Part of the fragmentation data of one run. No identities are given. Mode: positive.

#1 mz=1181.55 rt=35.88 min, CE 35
614.21 = 19.6
671.47 = 8.2
728.32 = 15.0
875.41 = 14.2
896.51 = 9.1
932.50 = 12.2
953.65 = 8.8
1067.53 = 19.0
1129.54 = 8.3
1145.41 = 9.3
1146.66 = 38.5
1163.09 = 20.8
1163.73 = 100.0
1164.64 = 79.7

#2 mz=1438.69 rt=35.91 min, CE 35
614.45 = 6.9
800.47 = 6.0
953.67 = 8.1
1010.42 = 6.8
1067.59 = 8.3
1181.69 = 12.0
1252.70 = 7.3
1394.70 = 7.1
1403.77 = 12.2
1404.85 = 5.9
1408.34 = 15.9
1408.95 = 16.4
1420.70 = 100.0
1421.75 = 23.0

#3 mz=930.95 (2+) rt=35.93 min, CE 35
901.54 = 14.3
907.13 = 17.5
907.93 = 18.2
912.65 = 38.8
913.46 = 61.1
914.30 = 40.5
915.96 = 39.8
916.84 = 57.7
922.29 = 100.0
1143.65 = 21.9
1214.70 = 23.4
1215.65 = 15.2
1257.64 = 21.2
1400.73 = 13.0

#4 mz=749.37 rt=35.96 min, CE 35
464.26 = 38.2
591.83 = 34.1
592.54 = 16.1
635.15 = 13.7
706.13 = 12.8
712.93 = 17.4
714.06 = 18.4
718.40 = 12.1
719.59 = 11.9
726.86 = 11.0
731.15 = 100.0
732.36 = 56.8
734.08 = 15.6
740.70 = 19.4

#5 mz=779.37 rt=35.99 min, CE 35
437.27 = 10.2
480.24 = 21.5
534.21 = 19.7
551.27 = 38.4
647.36 = 18.9
664.35 = 54.0
666.31 = 49.6
734.41 = 16.8
743.14 = 16.1
744.36 = 21.9
751.43 = 42.1
760.54 = 15.8
761.36 = 93.5
762.38 = 100.0

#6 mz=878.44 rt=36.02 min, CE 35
551.45 = 9.8
741.54 = 8.4
761.35 = 13.7
763.78 = 14.7
765.43 = 51.7
779.51 = 14.1
832.82 = 9.4
833.50 = 16.1
842.32 = 10.7
843.42 = 15.0
850.48 = 57.4
859.63 = 12.8
860.42 = 100.0
861.40 = 96.9

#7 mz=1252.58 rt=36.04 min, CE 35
543.16 = 10.6
614.32 = 18.6
685.39 = 17.0
732.55 = 11.0
742.56 = 13.3
946.58 = 20.1
953.57 = 11.5
1124.65 = 23.3
1136.81 = 9.3
1192.68 = 9.8
1217.49 = 36.1
1234.12 = 23.8
1234.77 = 100.0
1235.64 = 39.1

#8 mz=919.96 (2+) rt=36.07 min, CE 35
550.31 = 50.0
621.38 = 43.7
749.41 = 54.1
820.25 = 27.9
901.71 = 24.6
902.47 = 43.8
953.54 = 19.8
1010.55 = 23.3
1067.62 = 31.8
1124.61 = 45.4
1181.64 = 100.0
1182.68 = 45.2
1252.59 = 57.8
1253.66 = 38.7

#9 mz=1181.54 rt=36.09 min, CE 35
543.37 = 7.3
614.32 = 19.0
671.38 = 9.7
728.35 = 9.2
875.48 = 22.1
953.55 = 6.7
1067.61 = 27.2
1128.15 = 13.1
1139.52 = 6.8
1145.31 = 6.2
1146.64 = 33.8
1162.94 = 35.2
1163.62 = 100.0
1164.65 = 71.9

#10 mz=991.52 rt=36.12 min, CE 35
551.37 = 11.6
777.64 = 11.9
860.54 = 22.6
876.61 = 16.9
878.01 = 22.5
878.66 = 72.3
892.57 = 20.8
945.88 = 11.0
946.62 = 15.3
954.64 = 12.1
956.51 = 19.6
963.67 = 56.6
973.51 = 100.0
974.59 = 88.4

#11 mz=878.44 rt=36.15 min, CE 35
551.44 = 12.6
664.42 = 10.5
692.50 = 9.3
761.46 = 15.0
763.63 = 14.3
765.34 = 64.2
779.56 = 10.5
833.47 = 19.0
842.76 = 10.7
843.54 = 12.8
850.41 = 62.5
859.39 = 17.1
860.48 = 97.3
861.51 = 100.0

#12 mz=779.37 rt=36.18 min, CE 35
437.25 = 11.1
480.37 = 26.3
534.41 = 12.0
551.26 = 37.3
647.36 = 17.0
664.44 = 45.0
666.34 = 44.8
734.39 = 18.9
743.16 = 16.6
744.37 = 26.6
751.40 = 40.4
760.50 = 15.6
761.36 = 96.4
762.41 = 100.0

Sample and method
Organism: Homo sapiens
MS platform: Thermo LTQ XL
Sample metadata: fraction: gel slice 11; material: sweat; treatment: exercise on treadmill; method: gel loaded with 175ug_Peptide; chromatography: Reversed phase; Easy-Spray PepMap 50µm x 150µm, 100Å, 2µm
Title: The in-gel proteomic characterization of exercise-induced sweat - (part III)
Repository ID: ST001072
